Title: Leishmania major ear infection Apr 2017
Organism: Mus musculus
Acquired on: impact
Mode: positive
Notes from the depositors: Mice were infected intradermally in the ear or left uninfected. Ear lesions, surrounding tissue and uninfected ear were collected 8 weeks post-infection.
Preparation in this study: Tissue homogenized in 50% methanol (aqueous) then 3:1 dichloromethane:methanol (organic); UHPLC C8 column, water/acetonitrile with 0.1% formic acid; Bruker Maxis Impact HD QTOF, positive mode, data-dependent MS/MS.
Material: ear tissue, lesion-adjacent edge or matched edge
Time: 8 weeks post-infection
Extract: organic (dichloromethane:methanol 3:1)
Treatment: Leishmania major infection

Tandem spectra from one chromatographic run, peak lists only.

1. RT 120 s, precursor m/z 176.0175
peak 79.003 322, peak 84.966 999, peak 88.960 169, peak 90.956 156, peak 97.014 384, peak 102.975 357, peak 109.005 80, peak 116.982 114, peak 125.007 252, peak 130.965 91, peak 138.958 162, peak 138.971 201, peak 144.983 176, peak 156.966 492, peak 158.973 121, peak 165.014 114, peak 170.965 222, peak 172.976 181

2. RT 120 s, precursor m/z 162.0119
peak 84.966 237, peak 85.991 68, peak 95.002 51, peak 97.968 61, peak 98.003 45, peak 98.995 48, peak 99.976 75, peak 102.980 66, peak 104.002 101, peak 106.031 41, peak 106.970 101, peak 115.010 56, peak 124.976 55, peak 133.985 446, peak 134.961 41, peak 138.970 51, peak 142.989 999, peak 143.983 45

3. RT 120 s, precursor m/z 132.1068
peak 76.990 38, peak 80.997 27, peak 84.966 999, peak 89.005 25, peak 94.998 56, peak 95.997 27, peak 96.996 42, peak 97.963 29, peak 99.003 33, peak 102.976 83, peak 104.002 190, peak 105.007 48, peak 105.861 30, peak 107.980 25, peak 120.985 150, peak 124.979 21

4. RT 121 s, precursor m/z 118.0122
peak 76.987 64, peak 78.995 93, peak 85.992 284, peak 93.985 95, peak 94.997 204, peak 97.000 106, peak 104.001 999, peak 105.004 53, peak 113.011 98, peak 114.007 80

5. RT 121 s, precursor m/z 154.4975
peak 79.003 74, peak 84.028 97, peak 84.965 77, peak 85.022 103, peak 94.995 153, peak 97.005 215, peak 104.003 315, peak 115.962 94, peak 124.068 85, peak 124.977 330, peak 131.048 112, peak 133.986 760, peak 142.988 999, peak 143.993 91, peak 144.987 88, peak 147.972 91, peak 151.996 94, peak 152.959 215

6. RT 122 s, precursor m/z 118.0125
peak 74.984 73, peak 76.989 88, peak 79.005 76, peak 79.020 85, peak 85.994 91, peak 88.028 91, peak 91.061 117, peak 93.960 70, peak 94.970 50, peak 94.996 179, peak 95.022 79, peak 95.132 70, peak 97.003 319, peak 100.999 56, peak 104.003 999, peak 105.999 108, peak 113.008 202, peak 115.011 208

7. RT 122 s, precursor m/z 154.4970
peak 76.988 48, peak 81.043 47, peak 81.083 63, peak 85.992 45, peak 94.998 190, peak 97.002 81, peak 104.002 129, peak 110.108 47, peak 113.973 66, peak 118.039 47, peak 124.975 124, peak 133.986 348, peak 134.949 142, peak 134.999 147, peak 137.959 72, peak 142.990 999, peak 147.172 66, peak 152.956 95

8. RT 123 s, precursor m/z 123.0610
peak 78.992 131, peak 79.049 108, peak 80.041 177, peak 80.057 733, peak 90.904 135, peak 94.992 170, peak 95.117 197, peak 96.052 262, peak 97.003 289, peak 98.997 116, peak 102.962 89, peak 104.005 405, peak 106.955 112, peak 107.053 131, peak 108.004 89, peak 115.976 224, peak 116.935 93, peak 123.061 999

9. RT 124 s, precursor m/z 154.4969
peak 74.939 107, peak 78.990 214, peak 86.996 91, peak 99.009 221, peak 99.066 227, peak 101.997 107, peak 104.002 328, peak 112.998 91, peak 133.984 746, peak 134.945 126, peak 134.986 117, peak 135.950 97, peak 138.006 88, peak 142.947 94, peak 142.988 999, peak 146.955 101, peak 146.973 136, peak 152.958 159

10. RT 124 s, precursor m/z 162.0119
peak 78.993 149, peak 84.967 240, peak 90.954 75, peak 94.997 96, peak 95.992 67, peak 97.000 75, peak 104.000 144, peak 105.005 64, peak 115.979 62, peak 116.974 83, peak 124.961 78, peak 124.980 96, peak 133.984 720, peak 134.948 211, peak 135.944 60, peak 142.942 59, peak 142.988 999, peak 152.957 247

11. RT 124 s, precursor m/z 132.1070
peak 84.030 37, peak 84.966 999, peak 86.106 120, peak 88.972 31, peak 94.997 123, peak 96.998 37, peak 98.067 45, peak 102.976 366, peak 104.001 184, peak 104.915 29, peak 106.002 33, peak 106.970 49, peak 114.100 31, peak 115.968 32, peak 116.009 44, peak 120.984 124, peak 122.985 31, peak 124.976 49

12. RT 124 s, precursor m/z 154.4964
peak 78.990 48, peak 79.003 39, peak 83.057 63, peak 94.997 50, peak 96.076 47, peak 97.002 88, peak 97.017 54, peak 104.003 100, peak 115.013 59, peak 115.976 109, peak 124.982 106, peak 130.055 63, peak 133.984 303, peak 134.998 154, peak 136.941 34, peak 142.990 999, peak 143.977 48, peak 147.000 43

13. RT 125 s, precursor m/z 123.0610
peak 78.041 213, peak 79.061 111, peak 80.054 299, peak 84.967 225, peak 96.049 291, peak 96.999 201, peak 100.992 139, peak 104.002 827, peak 106.976 201, peak 117.000 135, peak 119.837 160, peak 120.050 172, peak 123.059 999

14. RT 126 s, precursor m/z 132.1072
peak 84.946 56, peak 84.967 999, peak 86.105 187, peak 86.997 38, peak 94.995 66, peak 97.968 56, peak 102.977 243, peak 103.030 46, peak 104.003 277, peak 105.997 90, peak 106.968 52, peak 107.998 44, peak 115.015 48, peak 115.977 52, peak 118.944 48, peak 120.990 116, peak 122.028 58, peak 124.984 70

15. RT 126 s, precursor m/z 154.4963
peak 76.990 106, peak 94.998 130, peak 95.997 71, peak 97.014 61, peak 104.000 191, peak 106.973 85, peak 107.956 73, peak 112.998 71, peak 113.993 66, peak 115.971 75, peak 116.978 82, peak 124.981 139, peak 133.986 460, peak 135.948 64, peak 136.009 73, peak 136.944 61, peak 142.989 999, peak 152.959 144

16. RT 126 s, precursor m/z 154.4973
peak 76.988 76, peak 77.008 92, peak 79.067 98, peak 90.953 78, peak 97.003 73, peak 98.992 90, peak 99.005 98, peak 100.956 81, peak 104.006 171, peak 118.941 120, peak 124.980 84, peak 133.985 624, peak 134.947 137, peak 136.942 84, peak 141.060 140, peak 142.989 999, peak 150.981 84, peak 152.961 145

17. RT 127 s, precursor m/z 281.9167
peak 91.060 79, peak 169.935 101, peak 186.944 79, peak 203.932 112, peak 204.943 115, peak 206.994 104, peak 223.829 82, peak 230.936 88, peak 234.950 170, peak 237.883 110, peak 245.894 110, peak 248.949 120, peak 250.852 93, peak 261.909 93, peak 263.907 999, peak 264.910 219, peak 274.828 88, peak 279.924 112

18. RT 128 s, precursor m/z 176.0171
peak 79.006 231, peak 84.968 801, peak 88.958 479, peak 92.953 281, peak 94.998 339, peak 104.000 371, peak 106.998 834, peak 120.988 347, peak 125.009 380, peak 136.995 289, peak 138.970 570, peak 140.953 578, peak 142.988 330, peak 149.019 413, peak 152.954 859, peak 156.975 999, peak 158.970 462, peak 173.002 248

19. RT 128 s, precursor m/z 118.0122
peak 76.934 65, peak 76.958 59, peak 76.987 44, peak 85.947 41, peak 85.993 100, peak 94.997 313, peak 95.991 54, peak 97.002 137, peak 97.999 31, peak 104.002 999, peak 104.917 44, peak 105.004 115, peak 106.138 59, peak 111.975 44, peak 113.011 124, peak 115.011 48

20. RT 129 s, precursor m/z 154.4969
peak 78.989 119, peak 90.955 63, peak 94.996 104, peak 96.994 101, peak 97.012 66, peak 99.059 63, peak 101.031 72, peak 104.002 283, peak 107.959 72, peak 111.045 66, peak 115.976 134, peak 117.018 63, peak 124.977 152, peak 133.982 173, peak 134.139 92, peak 136.938 78, peak 142.991 999, peak 151.998 75

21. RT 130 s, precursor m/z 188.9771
peak 84.086 108, peak 84.968 999, peak 85.969 96, peak 90.953 108, peak 92.066 77, peak 98.974 114, peak 102.982 96, peak 104.002 89, peak 116.008 77, peak 117.073 80, peak 118.949 133, peak 121.975 108, peak 134.944 80, peak 146.065 123, peak 148.026 83, peak 173.074 80, peak 174.977 114, peak 188.979 117

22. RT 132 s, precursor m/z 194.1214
peak 77.034 31, peak 82.061 34, peak 84.084 31, peak 84.967 52, peak 98.064 37, peak 98.988 57, peak 104.967 35, peak 105.051 36, peak 107.056 802, peak 109.057 34, peak 135.049 999, peak 136.053 117, peak 142.989 48, peak 163.963 35, peak 166.030 47, peak 176.989 31, peak 191.025 34, peak 194.122 281

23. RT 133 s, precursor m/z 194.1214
peak 76.934 30, peak 79.063 77, peak 80.055 31, peak 84.966 72, peak 97.000 30, peak 97.032 31, peak 98.997 35, peak 104.066 32, peak 107.055 832, peak 108.058 107, peak 114.984 34, peak 120.084 34, peak 120.986 30, peak 135.050 999, peak 136.052 57, peak 172.971 34, peak 173.138 32, peak 194.121 229

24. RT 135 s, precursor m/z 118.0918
peak 78.021 205, peak 78.992 113, peak 79.004 122, peak 97.004 319, peak 100.951 144, peak 103.054 148, peak 104.002 397, peak 105.000 118, peak 115.027 148, peak 116.006 122, peak 118.092 999

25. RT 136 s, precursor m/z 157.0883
peak 79.005 369, peak 84.053 165, peak 97.014 999, peak 105.052 161, peak 107.003 279, peak 109.028 115, peak 111.002 122, peak 112.080 118, peak 116.976 254, peak 121.010 107, peak 123.028 107, peak 125.007 537, peak 129.020 175, peak 130.067 168, peak 133.989 233, peak 134.016 165, peak 134.993 129, peak 142.988 806

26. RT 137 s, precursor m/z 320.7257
peak 82.074 145, peak 84.048 172, peak 84.087 537, peak 86.103 999, peak 91.061 168, peak 93.051 102, peak 100.083 95, peak 103.060 97, peak 110.077 251, peak 112.091 106, peak 120.086 696, peak 143.123 285, peak 147.114 204, peak 162.929 113, peak 185.171 127, peak 244.168 279, peak 272.185 106, peak 319.141 118

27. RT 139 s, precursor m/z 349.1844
peak 83.068 77, peak 84.090 159, peak 84.968 70, peak 86.103 242, peak 87.061 61, peak 91.062 114, peak 93.055 67, peak 103.062 64, peak 110.077 456, peak 120.086 351, peak 129.109 90, peak 136.080 72, peak 185.100 64, peak 186.034 71, peak 186.087 64, peak 213.089 90, peak 255.160 70, peak 349.185 999

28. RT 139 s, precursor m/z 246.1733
peak 84.087 312, peak 84.966 125, peak 85.036 999, peak 86.036 128, peak 86.103 357, peak 88.029 113, peak 100.999 106, peak 108.071 89, peak 120.085 101, peak 128.041 81, peak 129.114 128, peak 149.032 81, peak 149.997 93, peak 151.131 74, peak 157.021 79, peak 161.058 76, peak 182.936 81, peak 187.103 160

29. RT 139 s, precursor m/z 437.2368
peak 83.065 31, peak 84.052 103, peak 84.087 226, peak 86.104 265, peak 95.066 66, peak 110.077 171, peak 116.847 41, peak 120.085 122, peak 129.107 77, peak 130.055 39, peak 130.102 35, peak 136.080 41, peak 159.100 32, peak 225.095 32, peak 279.143 32, peak 285.057 31, peak 379.153 38, peak 437.236 999

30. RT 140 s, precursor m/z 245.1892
peak 76.032 206, peak 85.035 999, peak 86.043 148, peak 86.103 757, peak 87.104 125, peak 88.025 139, peak 98.008 184, peak 98.068 130, peak 113.000 130, peak 141.005 237, peak 150.038 157, peak 175.135 148, peak 185.081 161, peak 185.173 170, peak 187.099 260, peak 209.077 143, peak 212.067 229, peak 238.879 139

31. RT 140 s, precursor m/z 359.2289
peak 84.051 176, peak 84.087 424, peak 86.104 999, peak 87.064 106, peak 110.076 118, peak 120.084 224, peak 129.107 116, peak 130.098 120, peak 132.105 96, peak 156.105 122, peak 157.031 98, peak 183.119 94, peak 201.054 80, peak 213.102 98, peak 221.016 78, peak 222.009 78, peak 236.046 80, peak 286.176 86

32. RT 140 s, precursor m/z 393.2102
peak 84.052 88, peak 84.088 401, peak 85.093 59, peak 86.103 308, peak 97.046 54, peak 98.066 67, peak 101.028 60, peak 103.058 54, peak 110.075 88, peak 120.087 374, peak 129.110 53, peak 177.064 60, peak 217.045 55, peak 227.107 54, peak 330.158 58, peak 330.179 65, peak 385.759 51, peak 393.210 999

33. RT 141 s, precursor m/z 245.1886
peak 83.979 123, peak 85.038 465, peak 86.102 999, peak 91.062 164, peak 92.062 136, peak 98.993 144, peak 119.947 123, peak 120.084 247, peak 136.942 197, peak 140.146 222, peak 147.046 185, peak 149.057 136, peak 157.096 144, peak 162.019 148, peak 168.984 144, peak 182.090 132, peak 184.163 136, peak 207.065 173

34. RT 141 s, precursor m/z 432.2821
peak 81.066 124, peak 84.052 445, peak 84.087 626, peak 86.103 999, peak 93.074 156, peak 104.056 121, peak 110.078 381, peak 116.075 151, peak 120.086 574, peak 127.091 116, peak 129.107 297, peak 130.067 274, peak 132.105 119, peak 158.019 116, peak 163.032 121, peak 184.079 124, peak 225.175 116, peak 233.067 124

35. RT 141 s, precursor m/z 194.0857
peak 81.077 37, peak 91.061 999, peak 95.055 42, peak 107.053 183, peak 108.084 38, peak 116.042 73, peak 129.042 36, peak 130.049 41, peak 130.969 36, peak 131.966 36, peak 133.034 40, peak 134.065 56, peak 135.049 146, peak 139.021 41, peak 151.043 47, peak 159.974 37, peak 164.946 45, peak 173.046 49

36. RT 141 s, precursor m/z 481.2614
peak 81.039 72, peak 81.076 105, peak 84.051 136, peak 84.088 408, peak 85.092 81, peak 86.103 487, peak 91.059 101, peak 102.061 70, peak 110.078 237, peak 120.084 258, peak 129.107 237, peak 130.070 95, peak 130.091 108, peak 166.090 115, peak 222.078 75, peak 253.169 108, peak 479.245 73, peak 481.262 999

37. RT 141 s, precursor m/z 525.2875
peak 84.052 146, peak 84.088 384, peak 85.093 85, peak 86.103 555, peak 87.108 62, peak 88.044 69, peak 89.069 127, peak 91.061 68, peak 93.051 73, peak 98.982 57, peak 110.077 233, peak 120.087 278, peak 129.103 69, peak 136.082 69, peak 256.144 71, peak 277.105 59, peak 279.135 66, peak 525.288 999

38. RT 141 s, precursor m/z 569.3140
peak 84.050 112, peak 84.088 176, peak 86.104 335, peak 87.107 44, peak 91.060 50, peak 104.058 64, peak 110.077 154, peak 115.096 43, peak 120.087 108, peak 122.075 45, peak 127.094 60, peak 129.108 83, peak 130.075 59, peak 136.079 53, peak 155.124 43, peak 213.092 65, peak 299.064 46, peak 569.315 999

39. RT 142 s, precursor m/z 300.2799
peak 81.077 150, peak 84.086 221, peak 86.105 377, peak 105.073 145, peak 134.076 344, peak 139.078 175, peak 140.148 720, peak 141.158 191, peak 151.105 147, peak 153.094 210, peak 177.019 147, peak 209.154 999, peak 212.921 180, peak 219.143 156, peak 235.172 800, peak 259.173 188, peak 261.177 156, peak 263.737 328

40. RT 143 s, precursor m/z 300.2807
peak 81.076 400, peak 110.082 166, peak 123.121 359, peak 127.078 464, peak 135.097 170, peak 140.147 711, peak 153.091 365, peak 165.084 199, peak 179.111 330, peak 209.153 669, peak 230.939 176, peak 235.167 973, peak 236.172 259, peak 248.941 211, peak 259.167 371, peak 261.189 221, peak 275.198 327, peak 300.280 999

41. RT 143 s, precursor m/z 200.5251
peak 77.014 162, peak 81.076 411, peak 101.070 131, peak 110.054 187, peak 111.061 143, peak 114.977 180, peak 116.982 159, peak 123.083 265, peak 127.081 184, peak 134.073 140, peak 140.149 255, peak 140.970 125, peak 157.024 137, peak 158.971 140, peak 171.134 156, peak 176.986 999, peak 194.995 361, peak 195.999 165

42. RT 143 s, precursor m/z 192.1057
peak 81.078 25, peak 91.061 137, peak 107.044 38, peak 107.080 61, peak 108.084 107, peak 118.095 26, peak 122.069 35, peak 128.064 30, peak 129.003 35, peak 132.103 26, peak 134.065 118, peak 135.055 50, peak 146.066 27, peak 149.088 196, peak 150.096 365, peak 154.951 31, peak 189.051 27, peak 192.107 999

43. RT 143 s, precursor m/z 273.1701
peak 85.091 78, peak 91.029 97, peak 98.982 97, peak 100.029 122, peak 105.078 95, peak 110.075 78, peak 123.085 127, peak 137.101 88, peak 139.026 90, peak 149.101 88, peak 174.994 93, peak 230.931 100, peak 231.064 112, peak 232.032 110, peak 234.955 363, peak 254.115 83, peak 271.160 139, peak 273.169 999

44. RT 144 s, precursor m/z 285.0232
peak 80.058 181, peak 84.087 43, peak 92.056 999, peak 93.061 61, peak 108.050 563, peak 110.068 156, peak 130.023 103, peak 132.021 34, peak 139.055 28, peak 141.022 66, peak 144.038 30, peak 156.016 234, peak 157.089 30, peak 200.962 30, peak 234.075 30, peak 234.957 29, peak 250.021 29, peak 258.047 29

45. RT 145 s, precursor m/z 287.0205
peak 80.055 56, peak 84.088 44, peak 85.036 45, peak 92.056 999, peak 93.058 232, peak 107.053 51, peak 108.051 881, peak 110.066 109, peak 127.034 43, peak 130.024 100, peak 134.127 36, peak 135.090 37, peak 149.061 38, peak 156.016 320, peak 197.172 36, peak 199.066 42, peak 209.044 40, peak 245.060 52

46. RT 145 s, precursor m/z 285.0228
peak 79.060 40, peak 80.057 121, peak 92.056 999, peak 93.059 49, peak 95.057 30, peak 108.050 755, peak 109.054 54, peak 110.066 136, peak 120.059 47, peak 123.083 29, peak 130.021 41, peak 132.017 29, peak 156.018 180, peak 157.016 28, peak 179.011 73, peak 213.115 28, peak 238.002 34, peak 285.025 54

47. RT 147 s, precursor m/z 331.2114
peak 83.069 68, peak 85.034 62, peak 86.012 56, peak 91.060 68, peak 97.035 68, peak 121.044 72, peak 121.107 70, peak 166.933 57, peak 168.955 70, peak 202.971 60, peak 216.986 69, peak 218.974 55, peak 235.015 55, peak 242.914 57, peak 260.925 60, peak 265.008 60, peak 329.194 223, peak 331.211 999

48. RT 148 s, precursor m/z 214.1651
peak 77.014 190, peak 79.029 505, peak 81.031 133, peak 84.966 999, peak 92.051 138, peak 93.045 324, peak 95.018 214, peak 96.063 206, peak 108.046 202, peak 110.065 320, peak 115.014 146, peak 117.076 218, peak 120.988 162, peak 139.013 194, peak 142.999 158, peak 145.048 138, peak 157.026 218, peak 173.141 142

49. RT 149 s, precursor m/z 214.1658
peak 77.013 116, peak 79.029 285, peak 84.967 999, peak 88.998 141, peak 92.056 316, peak 102.977 135, peak 108.051 291, peak 109.108 116, peak 121.108 122, peak 131.063 113, peak 155.013 163, peak 156.021 166, peak 161.039 113, peak 172.095 182, peak 198.005 125, peak 198.024 204, peak 202.040 141, peak 212.042 229

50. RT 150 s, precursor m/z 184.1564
peak 79.028 136, peak 81.045 127, peak 84.966 88, peak 85.072 317, peak 109.058 112, peak 116.975 166, peak 128.993 112, peak 133.982 99, peak 134.993 73, peak 141.106 78, peak 142.990 106, peak 154.114 117, peak 155.948 91, peak 156.143 999, peak 157.148 71, peak 159.006 73, peak 159.969 76, peak 178.978 88

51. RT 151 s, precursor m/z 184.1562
peak 77.012 159, peak 79.030 187, peak 84.965 250, peak 85.070 254, peak 93.025 101, peak 93.080 117, peak 95.014 111, peak 97.976 181, peak 98.991 159, peak 116.976 441, peak 117.984 244, peak 118.974 130, peak 133.042 101, peak 137.031 117, peak 142.988 101, peak 154.111 181, peak 156.143 999, peak 175.000 120

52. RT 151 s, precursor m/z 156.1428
peak 79.002 123, peak 84.088 136, peak 86.011 670, peak 89.014 148, peak 95.016 999, peak 95.091 214, peak 96.013 136, peak 97.016 193, peak 98.981 193, peak 100.944 127, peak 104.020 136, peak 111.026 119, peak 118.040 136, peak 128.058 119, peak 133.001 173, peak 141.063 140, peak 142.990 148, peak 153.994 148

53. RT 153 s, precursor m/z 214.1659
peak 77.013 257, peak 79.029 922, peak 84.967 999, peak 93.042 248, peak 95.023 185, peak 97.038 194, peak 100.065 166, peak 100.947 158, peak 105.077 279, peak 106.973 162, peak 107.092 329, peak 110.965 189, peak 130.052 207, peak 131.008 211, peak 154.951 162, peak 173.141 333, peak 187.994 171, peak 189.049 194

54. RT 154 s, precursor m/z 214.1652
peak 75.034 279, peak 77.048 152, peak 79.028 999, peak 79.060 134, peak 80.029 201, peak 81.076 181, peak 84.967 607, peak 93.042 124, peak 95.025 374, peak 95.093 421, peak 102.976 206, peak 113.080 129, peak 117.082 129, peak 129.050 121, peak 137.099 119, peak 138.995 132, peak 155.127 124, peak 191.146 302

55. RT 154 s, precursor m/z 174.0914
peak 79.003 92, peak 81.000 124, peak 86.011 543, peak 90.018 95, peak 92.033 75, peak 95.014 999, peak 99.010 70, peak 114.957 99, peak 116.971 75, peak 119.001 73, peak 122.025 230, peak 127.008 70, peak 130.043 99, peak 130.099 70, peak 142.071 107, peak 150.020 179, peak 152.972 75, peak 171.005 109

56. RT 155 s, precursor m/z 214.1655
peak 75.032 248, peak 77.012 102, peak 79.028 999, peak 83.090 63, peak 84.967 391, peak 86.009 75, peak 93.043 148, peak 95.023 62, peak 99.068 45, peak 102.975 65, peak 109.107 69, peak 130.943 51, peak 131.960 50, peak 145.105 60, peak 157.016 49, peak 167.026 59, peak 191.149 49, peak 214.166 45

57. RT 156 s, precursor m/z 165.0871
peak 74.941 97, peak 77.003 163, peak 84.966 999, peak 86.011 260, peak 94.023 107, peak 94.999 107, peak 95.017 536, peak 97.012 127, peak 102.977 183, peak 104.019 93, peak 120.085 100, peak 120.989 97, peak 122.054 100, peak 132.969 133, peak 136.995 140, peak 142.058 97, peak 151.078 146, peak 157.021 93

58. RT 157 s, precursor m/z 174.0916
peak 77.003 155, peak 86.011 617, peak 95.015 999, peak 98.038 135, peak 107.058 109, peak 115.048 112, peak 116.976 181, peak 120.062 129, peak 122.023 228, peak 124.048 115, peak 127.002 171, peak 132.009 119, peak 142.072 270, peak 143.089 162, peak 151.079 340, peak 152.989 115, peak 159.024 363, peak 171.002 241

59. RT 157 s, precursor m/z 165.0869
peak 82.022 115, peak 84.966 999, peak 84.995 163, peak 86.010 617, peak 93.068 102, peak 95.018 298, peak 102.974 105, peak 103.059 166, peak 105.009 91, peak 110.978 95, peak 114.955 95, peak 120.088 88, peak 133.022 102, peak 133.072 91, peak 139.018 95, peak 139.038 119, peak 140.990 91, peak 157.037 88

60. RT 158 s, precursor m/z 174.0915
peak 77.008 96, peak 79.029 154, peak 79.060 186, peak 86.011 656, peak 93.018 96, peak 93.042 84, peak 95.017 999, peak 99.017 90, peak 103.013 107, peak 104.017 157, peak 104.039 84, peak 122.026 90, peak 130.059 113, peak 134.985 151, peak 141.018 107, peak 146.993 102, peak 151.081 183, peak 152.999 99

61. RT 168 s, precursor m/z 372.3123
peak 82.076 26, peak 85.035 999, peak 86.037 37, peak 95.054 29, peak 95.092 56, peak 97.071 25, peak 104.118 26, peak 109.070 29, peak 110.036 31, peak 115.067 26, peak 121.106 30, peak 139.010 26, peak 157.054 29, peak 184.080 28, peak 184.956 26, peak 268.268 142, peak 313.239 54, peak 372.313 122

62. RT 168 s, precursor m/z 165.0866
peak 79.061 222, peak 84.967 999, peak 91.031 105, peak 95.016 213, peak 96.033 102, peak 102.976 333, peak 110.043 85, peak 114.043 102, peak 118.999 108, peak 124.994 79, peak 125.048 99, peak 126.100 99, peak 136.036 79, peak 138.130 88, peak 138.989 79, peak 142.985 123, peak 143.951 96, peak 162.013 93

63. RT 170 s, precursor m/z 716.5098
peak 81.076 247, peak 86.103 118, peak 91.061 247, peak 95.091 240, peak 97.108 106, peak 109.107 110, peak 119.092 234, peak 184.077 457, peak 252.271 166, peak 254.287 384, peak 264.271 165, peak 266.287 114, peak 282.282 914, peak 283.285 168, peak 284.297 999, peak 285.302 189, peak 302.308 701, peak 304.302 217

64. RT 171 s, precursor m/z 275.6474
peak 79.065 519, peak 86.104 372, peak 98.991 593, peak 102.097 313, peak 104.115 495, peak 107.091 524, peak 125.006 920, peak 154.948 999, peak 170.916 264, peak 174.996 323, peak 184.077 739, peak 190.934 377, peak 199.942 680, peak 213.984 279, peak 214.943 377, peak 216.977 309, peak 234.955 348, peak 252.957 299

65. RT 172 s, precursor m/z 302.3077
peak 79.062 25, peak 81.077 69, peak 91.061 999, peak 92.064 24, peak 93.076 38, peak 95.091 39, peak 105.050 22, peak 212.241 183, peak 252.269 22, peak 254.286 54, peak 264.266 33, peak 266.284 23, peak 282.282 102, peak 283.286 26, peak 284.297 80, peak 285.298 24, peak 302.309 44

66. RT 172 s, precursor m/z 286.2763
peak 79.060 179, peak 81.076 403, peak 82.073 277, peak 86.103 616, peak 95.093 214, peak 98.989 205, peak 104.114 537, peak 112.996 246, peak 125.005 273, peak 136.935 543, peak 154.949 281, peak 172.956 313, peak 180.966 157, peak 184.079 999, peak 190.967 580, peak 228.986 283, peak 268.268 714, peak 269.272 326

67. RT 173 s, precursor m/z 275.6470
peak 79.063 269, peak 81.074 515, peak 86.103 544, peak 91.061 299, peak 93.075 239, peak 95.093 335, peak 104.115 443, peak 107.093 365, peak 118.923 287, peak 125.005 999, peak 136.936 898, peak 154.945 694, peak 172.957 532, peak 174.971 287, peak 184.076 473, peak 187.992 257, peak 190.966 640, peak 252.956 515

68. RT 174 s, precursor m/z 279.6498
peak 86.103 666, peak 98.990 260, peak 104.113 999, peak 112.996 242, peak 118.926 355, peak 125.005 617, peak 131.007 205, peak 136.937 670, peak 149.017 209, peak 154.945 804, peak 172.957 534, peak 180.962 258, peak 184.076 898, peak 190.966 703, peak 198.972 309, peak 210.973 184, peak 216.981 372, peak 228.982 198

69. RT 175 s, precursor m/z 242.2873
peak 74.959 18, peak 85.108 108, peak 93.076 26, peak 105.054 22, peak 118.930 33, peak 121.013 17, peak 127.021 24, peak 128.063 17, peak 133.026 16, peak 141.044 22, peak 148.065 22, peak 163.011 17, peak 165.137 19, peak 168.081 22, peak 189.160 19, peak 194.944 16, peak 197.042 17, peak 242.288 999

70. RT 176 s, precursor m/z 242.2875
peak 80.066 33, peak 85.110 110, peak 91.062 38, peak 97.993 33, peak 102.930 34, peak 109.107 25, peak 116.991 25, peak 118.948 26, peak 133.009 37, peak 136.934 37, peak 145.102 25, peak 157.068 21, peak 163.118 52, peak 179.112 26, peak 182.965 36, peak 191.062 28, peak 216.001 32, peak 242.287 999

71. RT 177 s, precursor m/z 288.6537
peak 79.062 263, peak 81.076 248, peak 86.104 767, peak 104.113 551, peak 105.051 187, peak 116.991 195, peak 118.927 286, peak 125.004 813, peak 131.003 173, peak 136.936 959, peak 154.947 943, peak 162.950 181, peak 172.957 586, peak 184.077 999, peak 190.965 779, peak 198.970 235, peak 216.984 269, peak 240.101 319

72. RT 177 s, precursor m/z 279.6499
peak 81.076 217, peak 86.103 958, peak 104.113 942, peak 112.997 242, peak 118.927 328, peak 125.005 526, peak 136.936 929, peak 149.015 146, peak 154.945 658, peak 162.951 158, peak 172.956 712, peak 180.962 336, peak 184.077 999, peak 190.966 621, peak 198.974 284, peak 210.971 134, peak 216.981 566, peak 228.980 135

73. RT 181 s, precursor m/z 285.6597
peak 85.111 145, peak 86.102 641, peak 104.113 999, peak 112.995 390, peak 118.928 145, peak 125.006 294, peak 131.006 249, peak 136.936 709, peak 149.017 170, peak 154.949 378, peak 172.956 485, peak 184.077 734, peak 190.966 669, peak 198.972 155, peak 210.973 132, peak 216.982 287, peak 228.980 158, peak 268.268 142

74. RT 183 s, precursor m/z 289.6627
peak 86.104 748, peak 104.113 776, peak 112.998 192, peak 116.991 200, peak 118.926 386, peak 125.005 468, peak 131.004 337, peak 136.936 388, peak 154.948 548, peak 172.957 676, peak 174.988 168, peak 184.076 999, peak 185.078 198, peak 190.971 521, peak 199.945 270, peak 216.982 476, peak 240.100 227, peak 249.189 231
